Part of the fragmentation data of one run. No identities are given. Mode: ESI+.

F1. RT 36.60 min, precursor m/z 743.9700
184.054,24
384.749,14
399.747,10
400.727,14
412.786,39
426.675,8
427.211,5
427.700,35
428.457,5
441.714,6
442.839,6
454.765,53
468.949,5
469.908,19
470.813,5
483.732,5
484.806,9
496.847,50
510.947,9
511.795,41
512.175,20
512.919,6
514.987,5
525.938,22
538.885,100
578.850,21
620.912,89
701.825,5

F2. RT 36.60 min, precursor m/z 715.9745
357.011,26
384.801,98
399.690,34
400.810,27
425.791,12
426.843,96
440.805,8
441.844,34
467.776,11
468.791,71
469.233,17
483.825,39
495.853,8
510.931,100
511.668,11
514.849,42
515.855,15
521.921,24
536.740,9
537.117,9
542.928,44
550.101,8
563.977,19
564.749,15
565.089,10
578.870,71
591.936,27
605.967,46

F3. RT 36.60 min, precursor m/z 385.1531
71.017,10
72.980,16
91.113,18
148.990,41
151.128,9
167.018,16
173.960,9
221.045,23
223.088,46
225.127,74
225.982,29
226.992,100
228.926,17
238.916,14
239.240,11
240.056,15
241.137,49
245.998,11
284.836,9
297.119,22
298.124,19
298.964,15
300.056,12
300.810,18
301.173,31
331.203,15
358.983,12
369.149,15

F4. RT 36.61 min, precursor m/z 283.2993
54.973,11
88.059,38
142.056,100

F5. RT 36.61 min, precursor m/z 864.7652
86.092,11
87.985,6
97.054,7
110.947,7
126.981,7
147.065,6
184.068,82
243.177,7
261.204,16
265.328,7
287.200,6
311.268,7
425.654,6
549.486,9
551.543,53
565.550,100
575.914,6
577.206,6
577.543,63
577.852,26
591.430,78
591.777,50
597.733,9
604.468,9
779.565,9
804.765,12
805.596,6
846.628,7

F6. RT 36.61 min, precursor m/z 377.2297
56.980,15
73.000,10
74.975,7
95.090,11
135.130,17
148.910,6
155.004,8
171.116,6
172.131,9
176.084,6
177.099,9
178.914,15
245.777,7
260.010,10
263.272,8
274.112,9
275.995,11
282.866,7
285.352,7
289.191,9
290.119,7
300.302,6
316.105,11
319.044,7
335.812,10
336.127,100
358.151,6
361.322,20

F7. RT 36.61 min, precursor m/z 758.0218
86.058,3
91.037,3
148.935,3
166.954,3
184.015,100
221.092,2
225.041,4
239.109,4
281.081,3
299.025,24
355.037,6
356.720,2
359.001,11
415.188,6
426.750,3
429.125,5
468.874,3
503.081,5
510.746,2
553.018,6

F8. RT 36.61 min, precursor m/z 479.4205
56.909,12
88.118,13
123.112,12
125.033,12
142.059,100
148.978,21
153.058,14
169.040,13
219.219,21
221.188,12
222.028,13
222.999,21
224.127,13
225.951,14
226.932,14
228.170,21
237.228,17
239.033,20
240.068,13
241.059,20
241.905,19
295.864,11
297.029,14
300.064,13
301.073,24
370.176,14
372.113,24
372.427,16

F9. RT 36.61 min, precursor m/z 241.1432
54.959,26
56.950,37
66.910,9
69.039,30
70.971,11
73.005,10
81.109,13
83.070,15
85.011,11
93.080,7
97.077,20
104.948,24
109.064,13
111.072,13
113.019,7
123.059,8
138.891,8
141.028,10
148.995,8
157.039,12
159.139,11
167.153,7
181.009,14
185.117,16
199.030,13
213.062,12
223.100,33
241.144,100

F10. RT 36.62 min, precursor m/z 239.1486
54.938,13
56.977,39
58.986,33
66.943,11
68.883,17
79.008,10
80.945,10
83.037,15
93.053,14
97.025,18
105.076,26
107.007,19
109.132,18
111.102,21
121.130,14
123.082,20
133.015,10
135.057,14
149.014,23
161.076,11
177.110,13
181.175,20
195.118,13
201.027,10
209.035,11
219.888,23
220.217,12
237.159,100

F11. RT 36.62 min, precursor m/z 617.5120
71.021,20
94.878,17
133.126,17
149.127,15
333.190,17
356.790,16
357.668,17
358.114,24
371.758,15
372.939,26
384.711,18
385.377,51
385.979,64
398.177,20
400.269,24
401.232,26
401.905,15
427.817,83
442.209,18
442.795,48
447.117,17
469.837,100
511.792,41
526.837,28
535.859,14
536.250,18
553.905,55
599.504,24

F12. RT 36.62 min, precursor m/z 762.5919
86.079,3
184.016,100
185.005,25
186.014,11

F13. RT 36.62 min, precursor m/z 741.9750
81.077,8
183.868,6
369.670,7
410.718,35
425.290,9
425.770,30
426.519,7
426.854,6
428.241,10
438.837,7
439.457,7
452.862,51
467.666,20
468.122,13
471.413,10
481.731,11
494.903,48
508.831,6
509.892,67
510.266,6
523.954,13
536.917,93
537.450,14
563.016,8
575.710,6
613.424,6
618.916,100
672.158,6

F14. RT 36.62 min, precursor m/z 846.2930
73.035,7
149.058,27
166.945,20
184.082,42
221.044,96
223.043,5
225.045,59
239.018,94
278.799,5
281.156,10
283.166,7
286.350,37
295.168,72
299.101,100
312.907,9
355.175,8
359.180,5
368.988,22
369.301,22
470.015,6
513.090,5
516.627,7
663.344,6
663.771,7
708.399,5
716.428,7
787.637,6
828.032,5

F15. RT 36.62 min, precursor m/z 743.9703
86.102,8
104.143,5
184.048,100
400.930,5
412.383,11
413.013,5
413.693,8
414.140,8
427.826,9
428.460,10
428.985,11
455.737,14
484.664,7
496.798,6
498.000,18
504.069,6
511.853,8
512.809,31
513.297,6
526.750,5
538.071,5
538.950,11
539.893,56
546.807,6
579.787,11
620.744,9
621.750,32
622.196,25

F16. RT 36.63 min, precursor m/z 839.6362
146.957,4
184.157,100
185.085,13
185.866,2
571.681,3
598.606,2
654.667,3
656.603,6
674.337,2
754.630,4
780.507,5

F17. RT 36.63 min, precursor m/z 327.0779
54.904,3
57.000,8
69.018,3
72.930,7
74.060,2
82.999,3
85.058,4
90.972,9
98.977,18
102.031,3
135.132,3
149.053,2
153.129,3
153.959,3
174.879,3
215.866,3
221.123,84
225.078,35
227.019,6
230.011,3
233.137,5
233.923,4
238.267,7
239.075,100
252.087,3
255.903,2
295.169,5
310.259,3

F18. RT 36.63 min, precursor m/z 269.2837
54.950,32
57.001,11
69.073,8
70.996,5
83.088,6
84.955,3
95.068,4
97.112,4
99.025,100
107.133,3
109.041,3
111.075,3
125.067,3
157.136,2
163.098,2
195.160,4
199.195,2
209.063,4
213.105,4
251.140,2

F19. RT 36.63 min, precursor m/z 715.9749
356.699,20
357.733,28
384.809,30
385.683,70
399.843,11
400.701,25
426.772,29
427.806,72
442.692,29
468.871,23
469.777,37
470.109,29
483.948,11
484.819,47
496.666,11
510.989,18
511.985,100
514.796,13
515.779,44
522.823,12
537.773,12
543.938,32
564.898,13
565.435,8
565.947,15
579.847,65
592.912,26
607.019,49

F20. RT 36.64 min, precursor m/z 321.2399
54.930,21
56.953,40
69.066,20
71.059,15
81.008,23
83.007,32
85.044,15
95.101,28
97.107,54
98.984,100
105.105,14
107.108,10
109.128,54
111.153,15
121.121,45
123.099,13
130.970,9
135.015,24
149.022,18
151.119,16
165.001,9
171.071,9
193.165,9
227.008,9
237.180,10
261.161,13
263.163,15
303.235,37

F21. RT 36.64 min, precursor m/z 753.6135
86.088,4
125.047,2
184.092,100
185.075,29
185.996,12
570.586,7

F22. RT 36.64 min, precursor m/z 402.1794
73.025,12
91.032,13
99.110,100
100.100,30
138.993,8
148.958,25
149.985,14
156.900,8
166.921,19
171.098,25
185.159,16
221.134,31
222.010,48
225.007,79
226.015,92
227.083,7
228.002,10
239.093,51
239.847,31
240.164,26
295.031,37
296.114,87
299.081,16
299.818,12
300.169,24
313.222,7
314.104,28
385.226,12

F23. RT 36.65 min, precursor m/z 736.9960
184.051,81
229.002,34
384.711,31
399.469,37
426.729,17
427.799,19
449.093,18
468.908,48
469.700,15
493.061,17
495.975,19
497.531,18
510.669,34
511.065,84
514.030,30
516.570,18
519.278,19
527.049,27
552.133,30
552.769,57
557.894,45
577.752,20
584.890,50
608.496,29
619.790,68
631.076,24
658.820,100
659.197,21

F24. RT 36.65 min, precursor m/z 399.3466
56.955,56
71.071,41
83.063,18
85.105,16
88.063,42
95.056,15
100.939,28
102.089,19
111.056,27
121.012,22
129.029,18
137.149,15
147.055,24
151.065,19
155.030,18
165.062,14
193.154,20
199.065,21
221.033,31
238.965,30
249.115,84
267.211,96
277.081,100
295.245,43
356.980,34
358.657,67
359.039,32
372.954,42

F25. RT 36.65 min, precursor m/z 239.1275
56.980,50
58.980,10
66.924,11
69.077,12
70.956,18
72.999,32
81.011,14
83.097,16
84.915,8
89.084,33
91.076,67
94.968,20
105.000,31
109.102,20
112.961,8
118.932,8
123.138,22
125.123,7
132.906,8
137.075,14
147.098,7
150.923,15
155.033,7
161.146,10
163.079,13
165.163,12
183.134,18
221.090,100

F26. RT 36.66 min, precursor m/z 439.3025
57.011,14
67.042,3
69.047,3
70.964,3
85.065,6
97.119,3
102.123,11
107.104,2
123.097,3
162.966,2
219.077,2
224.265,2
251.011,4
327.065,73
328.216,3
335.074,2
345.090,4
379.270,17
383.112,100
385.250,2
421.238,7

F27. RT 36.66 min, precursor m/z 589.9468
148.838,13
166.824,12
356.724,20
358.039,16
358.385,19
358.800,100
359.272,17
360.273,13
373.697,62
384.800,20
399.789,14
400.131,11
400.690,58
401.075,22
415.918,11
431.220,12
441.937,18
442.835,69
448.840,11
457.988,31
485.046,29
504.962,12
509.056,16
521.064,15
531.131,12
548.614,11
549.073,22
573.366,12

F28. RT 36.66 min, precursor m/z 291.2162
54.982,13
56.917,50
67.009,9
71.066,12
85.029,20
89.098,8
95.045,24
105.079,45
109.040,24
113.095,9
121.011,100
132.985,16
135.092,19
137.083,14
160.972,10
162.917,15
171.055,9
174.993,12
185.188,9
197.119,32
203.035,14
207.142,11
212.935,24
217.225,9
231.002,15
249.187,12
255.298,17
273.131,30

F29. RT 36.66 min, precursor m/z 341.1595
54.907,12
56.964,10
57.990,2
66.979,4
68.919,4
71.018,9
72.968,66
75.061,3
81.030,7
83.111,4
85.069,7
91.063,64
95.048,5
97.114,4
99.076,100
110.997,2
122.975,4
159.101,3
268.933,2
285.332,4
323.137,3
324.882,12
325.184,12

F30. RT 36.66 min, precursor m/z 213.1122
54.937,42
57.010,45
66.915,5
69.094,100
72.943,9
79.096,7
80.985,19
83.089,11
85.000,13
93.127,12
95.032,15
96.991,20
99.085,56
109.103,15
111.123,9
113.016,9
126.099,24
128.975,10
134.929,8
138.850,6
141.086,46
145.016,5
149.166,10
153.067,10
157.067,16
171.148,15
185.055,8
195.176,18

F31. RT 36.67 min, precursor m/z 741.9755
184.021,100
184.962,45
186.096,15
381.849,7
409.766,21
425.258,9
451.812,33
465.876,9
466.811,30
467.805,11
493.568,13
494.024,19
495.171,13
508.874,31
509.212,13
509.591,10
522.860,12
535.979,53
551.354,15
552.380,8
571.141,7
575.660,25
617.934,45
618.316,9
628.453,7
667.250,9
698.846,17
722.697,7

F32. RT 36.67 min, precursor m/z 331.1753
54.921,7
56.967,18
69.060,6
71.055,8
73.004,10
81.008,9
85.046,3
90.969,4
99.009,100
100.925,5
107.020,4
108.050,8
111.076,3
117.124,5
121.073,3
149.021,6
160.955,4
175.131,7
177.210,5
215.096,4
228.792,5
229.101,4
237.921,3
255.060,3
257.157,3
270.935,9
271.274,4
313.329,6

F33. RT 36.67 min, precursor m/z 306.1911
72.970,14
74.108,5
80.930,5
84.982,3
88.042,9
99.005,100
111.006,3
113.149,9
127.024,3
137.126,3
142.851,3
150.015,3
159.960,3
162.833,3
164.034,2
165.027,4
169.063,4
173.018,5
185.031,3
219.930,3
227.039,4
249.866,4
263.744,3
264.273,8
270.307,4
271.130,4
288.223,4
306.187,27

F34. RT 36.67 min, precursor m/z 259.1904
55.005,35
57.007,62
83.077,36
95.038,68
97.079,25
99.037,57
101.095,46
104.966,20
109.007,34
111.126,41
123.033,100
129.129,79
142.042,22
145.059,24
147.139,47
148.901,29
159.016,22
161.039,27
170.972,29
174.808,34
175.180,37
185.006,29
189.202,28
201.177,25
215.254,22
217.238,43
240.899,26
241.274,32

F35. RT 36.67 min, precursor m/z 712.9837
80.891,16
95.011,30
123.163,17
299.048,18
381.845,100
396.012,19
397.072,21
397.677,49
423.846,31
424.248,17
427.891,24
439.246,62
465.653,25
465.999,24
467.432,92
468.108,18
480.799,27
489.999,16
495.473,93
507.811,91
508.275,27
511.778,55
524.498,24
533.863,14
540.145,26
576.065,87
602.940,53
676.863,41

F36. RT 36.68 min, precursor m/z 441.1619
57.073,9
58.936,21
69.044,10
88.062,27
88.899,9
95.069,18
99.137,100
100.013,37
102.061,49
108.976,10
111.021,15
117.097,14
149.173,9
158.953,19
179.006,10
229.132,10
266.046,10
342.318,9
352.078,10
352.727,12
353.083,14
357.669,63
371.117,9
372.011,23
381.931,31
382.290,19
399.665,34
400.174,12

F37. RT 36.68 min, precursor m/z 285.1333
57.020,100
62.949,28
69.031,21
71.088,54
81.092,21
83.120,28
85.011,29
88.080,35
89.086,28
97.132,24
99.092,64
109.032,27
121.000,23
123.070,23
125.089,26
142.006,52
143.042,38
143.917,31
144.977,18
158.940,18
159.971,18
161.108,19
222.887,16
243.022,37
267.005,18
267.327,19
268.835,75
270.859,38

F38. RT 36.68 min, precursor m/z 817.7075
125.055,3
184.058,100
185.073,32
186.071,9
634.565,5
758.541,7

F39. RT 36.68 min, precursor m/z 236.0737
45.034,3
56.008,16
56.947,35
58.014,12
71.064,3
77.040,10
83.881,3
89.062,2
95.125,50
102.037,6
104.044,19
105.114,10
109.142,3
123.092,3
123.941,2
133.004,5
135.078,5
140.991,60
152.093,4
171.045,5
176.156,3
179.112,12
180.088,38
190.039,3
194.068,3
208.114,3
218.084,4
219.048,100

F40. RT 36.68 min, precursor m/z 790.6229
86.116,4
184.032,100
185.081,22
186.043,10
731.704,2
790.617,11

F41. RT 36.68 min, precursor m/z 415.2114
56.965,2
71.004,4
72.989,5
74.014,11
90.991,5
99.085,5
111.139,3
119.101,100
120.163,65
129.066,3
135.951,3
147.099,3
151.054,4
191.184,2
202.008,2
216.089,7
327.905,2
345.996,11
359.854,2
399.156,2

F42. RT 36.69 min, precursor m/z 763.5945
86.034,4
103.879,2
184.112,100
185.067,36
186.036,20
187.170,3
286.300,8
423.132,2
514.076,2
639.719,2
746.465,2

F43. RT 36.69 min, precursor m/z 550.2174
148.991,11
221.068,13
223.048,6
225.004,11
226.010,8
226.866,7
239.089,19
240.023,20
241.197,12
242.025,5
295.124,5
295.983,5
297.084,7
299.062,6
300.068,7
301.081,10
356.351,16
356.924,31
357.987,6
372.194,10
383.791,5
384.195,7
385.018,53
426.799,100
468.873,61
497.318,13
510.847,17
511.282,7

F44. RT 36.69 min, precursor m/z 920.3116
86.120,10
121.099,7
148.923,35
167.024,41
221.072,84
225.124,95
225.923,9
226.878,15
238.994,100
266.083,7
281.086,36
295.074,69
299.079,96
312.999,9
355.116,29
355.896,8
369.075,44
369.383,18
386.996,7
573.409,8
612.004,9
635.418,9
652.810,31
667.473,6
698.012,9
776.611,42
784.562,9
816.180,8

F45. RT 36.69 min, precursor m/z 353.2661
54.948,25
57.030,100
58.909,18
67.091,20
69.010,42
70.963,56
80.932,32
83.094,39
85.105,34
95.032,27
97.102,63
99.017,88
100.047,57
109.077,29
110.980,60
123.089,43
135.068,22
145.086,17
147.121,22
149.162,20
151.156,19
177.096,25
197.025,15
233.205,29
251.046,16
283.113,32
293.214,40
335.171,28

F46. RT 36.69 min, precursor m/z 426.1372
57.015,2
58.982,4
84.010,3
85.027,6
86.110,2
101.002,18
154.990,3
184.076,6
210.880,5
228.955,100
231.005,6
248.863,3
260.312,2
271.122,83
289.023,13
326.089,2
348.983,30
354.723,2
355.096,4
355.746,87
369.654,4
382.734,3
383.846,22
408.424,3
409.035,4

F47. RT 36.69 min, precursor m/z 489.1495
69.001,11
79.103,7
86.075,8
91.034,27
95.061,8
104.927,98
111.045,7
119.154,12
122.970,73
127.081,14
148.811,7
159.001,7
167.006,13
181.131,8
197.149,17
243.064,7
260.994,9
328.131,12
338.699,9
377.245,21
393.263,10
400.958,24
405.015,7
410.707,8
411.129,68
418.513,9
419.064,100
433.130,8

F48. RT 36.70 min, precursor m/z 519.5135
57.002,13
69.010,11
81.030,10
83.032,14
85.085,16
95.019,9
97.080,31
99.973,7
109.125,7
111.022,17
121.023,12
123.059,10
125.108,11
135.050,13
149.133,10
158.991,100
159.909,31
205.123,21
223.129,15
237.120,9
265.098,5
283.175,5
317.840,6
381.270,17
382.389,89
415.053,6
495.671,8
501.295,10

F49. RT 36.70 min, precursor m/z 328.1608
57.031,13
62.034,4
69.064,3
71.063,2
72.958,8
74.014,4
82.943,4
90.978,5
95.088,3
99.004,17
109.101,3
111.119,2
142.180,2
148.909,4
152.891,4
154.030,5
167.033,2
214.997,3
221.040,65
225.016,32
226.995,3
228.958,3
233.241,4
233.858,6
239.009,100
251.081,3
251.977,3
311.004,2

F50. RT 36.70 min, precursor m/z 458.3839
88.074,21
109.031,23
120.007,9
127.005,100
153.082,7
159.066,6
181.041,27
185.066,8
186.810,5
193.973,14
199.070,20
201.974,6
203.174,45
227.083,7
271.166,6
300.162,7
308.351,86
316.281,6
356.201,9
357.099,7
387.262,17
396.417,9
397.929,7
398.789,5
402.192,14
402.865,7
405.299,6
441.311,14

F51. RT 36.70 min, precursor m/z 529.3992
86.042,4
184.040,100
452.299,2
511.404,20

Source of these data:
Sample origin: Homo sapiens
MS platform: Orbitrap Eclipse
Sample: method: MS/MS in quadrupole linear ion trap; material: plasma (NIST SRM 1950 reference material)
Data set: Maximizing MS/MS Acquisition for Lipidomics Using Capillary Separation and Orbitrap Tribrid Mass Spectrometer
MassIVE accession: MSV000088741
